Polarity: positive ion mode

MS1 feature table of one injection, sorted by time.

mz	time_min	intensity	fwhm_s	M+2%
699.159	17.18	2.6e1	4	-
625.491	17.18	2.0e1	5	-
670.568	17.19	5.4e1	2	-
661.593	17.19	5.1e1	9	-
420.297	17.19	4.9e1	3	-
629.517	17.19	4.2e1	5	-
549.476	17.19	3.9e1	13	-
229.136	17.19	3.8e1	4	-
570.565	17.19	3.7e1	4	-
698.605	17.19	3.5e1	7	-
539.501	17.19	3.5e1	2	-
588.502	17.20	6.1e1	6	-
563.481	17.20	5.0e1	6	-
700.604	17.20	4.8e1	7	-
673.585	17.20	4.3e1	4	-
598.571	17.20	3.7e1	4	-
685.579	17.20	2.9e1	6	-
146.985	17.20	2.4e1	6	-
484.456	17.20	2.1e1	7	-
732.702	17.20	2.1e1	4	-
503.395	17.20	1.6e1	4	-
692.622	17.21	7.1e1	4	-
536.476	17.21	7.1e1	13	-
609.561	17.21	6.9e1	6	-
548.475	17.21	6.5e1	16	-
607.551	17.21	6.4e1	13	-
661.586	17.21	5.5e1	14	-
643.542	17.21	4.0e1	5	-
731.628	17.21	3.1e1	4	-
541.513	17.21	2.7e1	6	-
414.246	17.21	1.8e1	4	-
596.560	17.22	8.1e1	8	-
619.543	17.22	7.5e1	10	-
647.566	17.22	5.5e1	4	-
487.334	17.22	4.5e1	13	-
569.544	17.22	3.9e1	3	-
601.486	17.22	3.6e1	2	-
555.530	17.22	3.4e1	7	-
215.118	17.22	2.9e1	7	-
537.873	17.22	2.2e1	6	-
556.419	17.22	1.5e1	5	-
610.568	17.23	7.9e1	5	-
582.543	17.23	7.9e1	3	-
562.499	17.23	6.5e1	4	-
658.570	17.23	6.4e1	14	-
577.499	17.23	5.9e1	4	-
567.515	17.23	5.3e1	10	-
565.504	17.23	5.2e1	9	-
698.612	17.23	3.4e1	9	-
523.460	17.23	3.0e1	15	-
550.500	17.23	7.9e1	4	-
623.392	17.23	4.5e1	2	-
657.553	17.23	4.2e1	21	-
514.487	17.23	2.3e1	4	-
759.680	17.23	1.5e1	3	-
666.621	17.24	7.6e1	7	-
603.512	17.24	6.5e1	31	-
716.640	17.24	5.1e1	5	-
639.605	17.24	4.1e1	4	-
627.504	17.24	4.0e1	3	-
572.473	17.24	3.7e1	11	-
558.463	17.24	3.4e1	4	-
544.449	17.24	3.1e1	6	-
543.424	17.24	1.9e1	6	-
359.224	17.24	1.9e1	6	-
576.508	17.25	7.9e1	4	-
660.585	17.25	7.5e1	16	-
540.501	17.25	6.2e1	18	-
704.637	17.25	6.2e1	5	-
680.634	17.25	5.8e1	8	-
144.985	17.25	5.5e1	19	-
526.499	17.25	5.0e1	7	-
362.906	17.25	4.4e1	8	-
469.891	17.25	3.6e1	18	-
182.186	17.25	3.4e1	10	-
639.621	17.25	3.1e1	6	-
525.488	17.25	3.1e1	3	-
673.818	17.25	1.8e1	5	-
647.578	17.26	5.3e1	5	-
581.535	17.26	5.2e1	5	-
534.467	17.26	4.9e1	10	-
561.470	17.26	3.5e1	5	-
902.653	17.26	1.9e1	7	-
602.510	17.27	6.6e1	8	-
706.637	17.27	6.0e1	4	-
549.464	17.27	5.1e1	5	-
443.307	17.27	4.6e1	6	-
589.500	17.27	4.6e1	10	-
182.191	17.27	4.1e1	7	-
667.648	17.27	2.6e1	4	-
326.866	17.27	1.9e1	6	-
624.591	17.28	7.7e1	7	-
554.521	17.28	7.1e1	24	-
674.589	17.28	6.8e1	3	-
623.568	17.28	5.5e1	3	-
631.548	17.28	4.3e1	5	-
506.427	17.28	3.7e1	6	-
611.474	17.28	2.1e1	3	-
634.819	17.28	1.9e1	3	-
529.417	17.28	1.7e1	5	-
588.512	17.28	5.8e1	5	-
656.554	17.28	5.3e1	13	-
641.512	17.28	4.6e1	4	-
420.297	17.28	3.3e1	3	-
597.449	17.28	2.3e1	4	-
702.818	17.28	1.5e1	4	-
660.592	17.29	7.9e1	12	-
616.519	17.29	7.6e1	7	-
690.628	17.29	6.1e1	3	-
775.465	17.29	4.0e1	5	-
667.549	17.29	2.5e1	5	-
217.093	17.29	1.8e1	6	-
491.389	17.29	1.8e1	4	-
391.259	17.29	1.6e1	6	-
666.774	17.29	1.5e1	4	-
538.493	17.30	7.9e1	25	-
633.557	17.30	6.1e1	19	-
647.570	17.30	4.5e1	5	-
569.530	17.30	4.4e1	4	-
576.501	17.31	8.1e1	10	-
605.536	17.31	7.0e1	4	-
700.600	17.31	5.2e1	7	-
586.486	17.31	5.0e1	8	-
716.628	17.31	4.9e1	11	-
553.510	17.31	4.4e1	8	-
215.124	17.31	3.5e1	6	-
571.447	17.31	3.3e1	3	-
542.503	17.31	3.0e1	3	-
102.135	17.31	2.9e1	11	-
616.530	17.32	6.9e1	11	-
702.614	17.32	6.6e1	6	-
536.476	17.32	6.4e1	4	-
617.526	17.32	5.6e1	7	-
600.501	17.32	5.2e1	4	-
399.297	17.32	4.4e1	6	-
643.538	17.32	3.4e1	4	-
539.484	17.32	3.2e1	5	-
740.635	17.32	2.1e1	9	-
690.610	17.33	6.9e1	7	-
627.500	17.33	2.9e1	6	-
326.871	17.33	2.4e1	10	-
549.480	17.34	4.5e1	8	-
273.160	17.34	4.2e1	4	-
521.447	17.34	2.9e1	6	-
519.421	17.34	2.7e1	4	-
507.430	17.34	2.6e1	11	-
494.436	17.34	2.5e1	5	-
492.411	17.34	2.0e1	7	-
802.761	17.34	1.6e1	8	-
526.496	17.34	5.5e1	4	-
649.585	17.34	5.5e1	8	-
670.571	17.34	4.9e1	9	-
102.098	17.34	2.4e1	5	-
939.512	17.34	1.5e1	4	-
595.549	17.35	5.6e1	6	-
522.464	17.35	5.2e1	20	-
413.254	17.35	4.4e1	7	-
129.990	17.35	4.2e1	40	-
587.479	17.35	3.8e1	4	-
339.332	17.35	2.8e1	6	-
611.458	17.35	2.0e1	3	-
186.145	17.35	1.7e1	7	-
452.408	17.35	1.5e1	6	-
590.519	17.36	7.8e1	3	-
611.575	17.36	5.5e1	4	-
615.512	17.36	5.3e1	12	-
304.961	17.36	3.0e1	10	-
630.536	17.37	8.1e1	10	-
623.570	17.37	7.3e1	8	-
652.611	17.37	6.8e1	3	-
430.888	17.37	6.0e1	17	-
605.529	17.37	6.0e1	15	-
617.535	17.37	5.3e1	5	-
659.568	17.37	4.3e1	6	-
573.461	17.37	4.1e1	8	-
496.445	17.37	3.7e1	4	-
535.463	17.37	3.7e1	14	-
712.608	17.37	3.3e1	13	-
401.920	17.37	3.3e1	10	-
627.509	17.37	3.3e1	7	-
229.137	17.37	3.1e1	6	-
740.646	17.37	2.7e1	5	-
687.609	17.37	2.3e1	4	-
505.400	17.37	2.0e1	4	-
575.355	17.37	1.9e1	2	-
757.664	17.37	1.7e1	4	-
489.366	17.37	1.4e1	4	-
607.553	17.38	6.8e1	5	-
536.482	17.38	6.0e1	5	-
661.579	17.38	4.9e1	5	-
481.414	17.38	1.6e1	5	-
560.469	17.39	4.8e1	39	-
670.563	17.39	4.7e1	11	-
533.440	17.39	2.5e1	7	-
514.499	17.39	2.0e1	4	-
676.607	17.39	7.8e1	10	-
706.645	17.39	4.8e1	4	-
273.155	17.39	4.8e1	4	-
686.602	17.39	4.2e1	2	-
613.500	17.39	3.5e1	5	-
